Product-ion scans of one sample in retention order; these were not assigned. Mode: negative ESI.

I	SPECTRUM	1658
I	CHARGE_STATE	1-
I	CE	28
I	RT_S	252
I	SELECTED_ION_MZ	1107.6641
    Peak m/z    rel. int.
      78.958            2
     213.244            6
     242.080            6
     259.242            7
     279.233          100
     280.237            4
     300.954            4
     303.233           72
     303.273            3
     304.236            5
     504.310           43
     505.313            4
     528.310           47
     529.310            4
     564.330           37
     565.333            3
     588.331           42
     589.332            5
END

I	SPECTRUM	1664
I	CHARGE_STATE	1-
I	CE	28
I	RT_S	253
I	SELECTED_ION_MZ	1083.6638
    Peak m/z    rel. int.
     242.080            3
     279.233          100
     280.237            6
     504.310           39
     505.316            3
     564.331           37
     565.333            3
END

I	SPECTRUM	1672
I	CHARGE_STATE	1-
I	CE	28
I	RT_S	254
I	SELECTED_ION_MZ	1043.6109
    Peak m/z    rel. int.
      78.959            5
     140.012            3
     196.038           12
     214.049            4
     229.196            2
     283.243           14
     327.234           24
     328.237            3
     500.279            2
     524.279          100
     525.282           10
END

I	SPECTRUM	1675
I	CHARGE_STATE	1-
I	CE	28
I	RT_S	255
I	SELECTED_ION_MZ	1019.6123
    Peak m/z    rel. int.
      78.959            2
     140.012            2
     214.049            6
     259.243            8
     303.234           92
     304.237            7
     500.279          100
     501.282           10
END

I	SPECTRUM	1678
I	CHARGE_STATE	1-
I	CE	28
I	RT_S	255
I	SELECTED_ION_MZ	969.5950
    Peak m/z    rel. int.
      78.959            2
     196.038           11
     214.049            2
     253.218          100
     254.221            5
     450.263           87
     451.267            6
     969.594            2
END

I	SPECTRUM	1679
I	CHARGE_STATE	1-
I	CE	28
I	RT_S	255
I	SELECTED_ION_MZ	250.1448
    Peak m/z    rel. int.
     250.084            1
     250.145          100
     250.220            1
END

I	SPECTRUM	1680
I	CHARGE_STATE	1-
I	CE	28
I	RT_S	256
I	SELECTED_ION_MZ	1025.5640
    Peak m/z    rel. int.
      78.958            6
     140.012            4
     196.038           16
     214.049           10
     229.196            2
     259.243            6
     283.244           13
     300.939            2
     300.981            6
     303.234           74
     304.235            5
     327.233           22
     500.279           71
     501.281            5
     524.187            2
     524.279          100
     525.281            8
END

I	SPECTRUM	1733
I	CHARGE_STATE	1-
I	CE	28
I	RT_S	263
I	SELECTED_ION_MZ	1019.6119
    Peak m/z    rel. int.
     214.050            3
     279.233          100
     280.237            7
     476.279           59
     477.282            5
END

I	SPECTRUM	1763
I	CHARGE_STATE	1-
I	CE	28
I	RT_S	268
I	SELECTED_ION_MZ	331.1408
    Peak m/z    rel. int.
      51.030           33
      57.035           43
      59.014           87
      65.905           32
      87.009           61
      99.045          100
     112.986           62
     120.901           38
     331.140           99
END

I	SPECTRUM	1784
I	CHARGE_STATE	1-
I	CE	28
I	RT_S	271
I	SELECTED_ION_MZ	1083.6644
    Peak m/z    rel. int.
      78.959            2
     212.935            2
     224.070            9
     242.079            3
     279.233          100
     280.237            4
     504.310           70
     505.315            4
     564.331           48
     565.340            4
END

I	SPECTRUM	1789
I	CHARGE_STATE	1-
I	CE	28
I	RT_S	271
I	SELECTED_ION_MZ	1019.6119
    Peak m/z    rel. int.
      78.959            5
     140.012            3
     196.038           14
     214.049            4
     259.244            7
     303.234           66
     304.237            6
     500.279          100
     501.282           10
END

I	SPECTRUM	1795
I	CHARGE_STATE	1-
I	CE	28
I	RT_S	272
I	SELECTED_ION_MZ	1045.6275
    Peak m/z    rel. int.
      78.959            4
     136.013            3
     214.049            5
     241.217           19
     265.711            2
     279.095            2
     279.233           25
     285.258            6
     329.249           68
     330.254            5
     466.292           16
     504.314           15
     526.295          100
     527.297            9
     564.334           12
     640.784            3
     663.226            3
     726.817            3
END

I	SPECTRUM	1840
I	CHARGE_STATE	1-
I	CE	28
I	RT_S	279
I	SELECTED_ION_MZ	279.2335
    Peak m/z    rel. int.
      69.807            1
     279.233          100
END

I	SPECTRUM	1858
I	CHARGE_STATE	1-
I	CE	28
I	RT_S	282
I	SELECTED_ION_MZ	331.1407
    Peak m/z    rel. int.
      57.035           57
      59.014           87
      71.013           35
      87.009          100
      99.045           74
     112.987           42
     253.174           42
     285.135           56
     331.139           83
END

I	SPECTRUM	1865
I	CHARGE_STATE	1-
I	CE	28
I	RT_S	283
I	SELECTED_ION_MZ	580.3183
    Peak m/z    rel. int.
      57.011            3
      57.035            4
      61.988            7
      87.009            4
      98.134            3
     112.986            9
     120.110            3
     149.181            3
     200.068            3
     216.077            8
     255.232            5
     261.258            4
     270.703            4
     300.969            6
     305.250          100
     305.290            3
     306.251            7
     356.251            3
     530.326           51
     531.333            6
     566.429            4
END

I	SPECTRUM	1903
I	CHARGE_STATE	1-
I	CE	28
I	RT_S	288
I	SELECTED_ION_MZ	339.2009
    Peak m/z    rel. int.
     183.013            3
     213.220            1
     295.265            1
     321.244            1
     339.201          100
END

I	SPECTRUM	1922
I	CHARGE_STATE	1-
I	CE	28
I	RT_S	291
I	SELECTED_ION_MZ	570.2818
    Peak m/z    rel. int.
      59.014            4
      61.988           15
      68.995            3
      78.958            4
     112.986            6
     140.011            3
     143.072            4
     157.808            3
     171.102            3
     187.805            3
     196.037            4
     214.048            4
     233.224            3
     252.056            3
     255.232            3
     300.945            3
     300.977            6
     305.249          100
     306.254            7
     449.882            3
     502.296           34
     570.277           12
END

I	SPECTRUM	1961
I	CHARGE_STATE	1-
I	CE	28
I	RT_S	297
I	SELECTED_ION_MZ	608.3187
    Peak m/z    rel. int.
      61.988            4
      68.995            6
     112.986          100
     255.233            6
     300.967            4
     608.321            3
END

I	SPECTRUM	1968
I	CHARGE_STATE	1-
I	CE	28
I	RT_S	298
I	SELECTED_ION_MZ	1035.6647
    Peak m/z    rel. int.
     242.080            3
     255.233          100
     256.236            6
     300.967            2
     480.310           41
     481.317            2
     540.331           43
     541.333            4
END

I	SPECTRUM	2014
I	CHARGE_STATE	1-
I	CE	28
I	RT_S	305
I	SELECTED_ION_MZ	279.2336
    Peak m/z    rel. int.
     100.916            1
     279.233          100
END

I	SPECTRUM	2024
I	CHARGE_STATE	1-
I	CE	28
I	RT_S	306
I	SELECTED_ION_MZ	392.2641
    Peak m/z    rel. int.
      61.988           33
      71.909           12
      78.959           14
     119.838           15
     284.138           12
     300.972           44
     305.232          100
END

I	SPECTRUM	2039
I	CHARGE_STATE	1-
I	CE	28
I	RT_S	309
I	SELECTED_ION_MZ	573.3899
    Peak m/z    rel. int.
     112.986            4
     242.081            3
     288.293          100
     289.297            5
     513.370           40
     514.375            3
     573.392            6
END

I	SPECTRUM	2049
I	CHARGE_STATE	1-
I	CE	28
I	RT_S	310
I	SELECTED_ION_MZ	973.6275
    Peak m/z    rel. int.
     213.246            4
     214.048            3
     255.233          100
     256.236            6
     452.279           58
     452.352            2
     453.281            5
END

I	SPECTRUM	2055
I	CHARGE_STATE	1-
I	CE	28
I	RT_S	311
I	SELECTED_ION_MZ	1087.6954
    Peak m/z    rel. int.
     212.948            4
     242.080            2
     281.249          100
     282.252            7
     506.326           42
     507.335            3
     566.346           35
     567.349            4
END

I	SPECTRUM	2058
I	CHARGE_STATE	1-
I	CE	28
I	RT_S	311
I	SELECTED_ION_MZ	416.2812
    Peak m/z    rel. int.
      87.009           20
     213.176          100
     239.759           20
     300.968           48
     303.791           20
     378.072           22
END

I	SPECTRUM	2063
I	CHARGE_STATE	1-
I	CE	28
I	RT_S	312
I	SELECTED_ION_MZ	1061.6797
    Peak m/z    rel. int.
      78.959            2
     224.069            7
     242.080            5
     255.233           68
     256.237            4
     281.249          100
     282.253            5
     480.310           44
     481.314            3
     506.325           40
     507.330            3
     540.331           29
     541.334            3
     566.347           40
     567.352            4
END

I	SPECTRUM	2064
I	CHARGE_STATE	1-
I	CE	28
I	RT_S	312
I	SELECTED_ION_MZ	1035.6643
    Peak m/z    rel. int.
     224.070            9
     242.080            2
     255.233          100
     256.236            5
     480.310           65
     481.315            5
     540.331           45
     541.335            4
END

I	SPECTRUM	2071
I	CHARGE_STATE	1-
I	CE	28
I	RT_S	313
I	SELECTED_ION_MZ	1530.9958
    Peak m/z    rel. int.
     224.070            9
     242.080            2
     255.233          100
     256.236            4
     480.310           72
     481.315            4
     540.331           57
     541.335            4
END

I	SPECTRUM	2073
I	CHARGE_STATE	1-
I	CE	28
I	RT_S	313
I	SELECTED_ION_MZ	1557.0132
    Peak m/z    rel. int.
     120.509            2
     152.996            2
     214.908            6
     224.069            6
     235.730            2
     242.079            4
     255.233          100
     256.235            5
     281.249           80
     282.252            4
     300.966            4
     480.310           69
     481.312            4
     506.326           30
     540.331           61
     541.335            5
     566.347           37
     967.240            2
END

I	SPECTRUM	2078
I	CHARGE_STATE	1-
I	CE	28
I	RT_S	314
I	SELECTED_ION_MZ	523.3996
    Peak m/z    rel. int.
      59.014            9
      87.009            6
     152.995            5
     256.237            5
     276.302            4
     300.950            8
     339.290            5
     477.394            8
     523.404          100
END

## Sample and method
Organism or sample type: Mus musculus
MS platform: Thermo Q Exactive HF hybrid Orbitrap
Medium: standard chow diet
Material: liver
Project: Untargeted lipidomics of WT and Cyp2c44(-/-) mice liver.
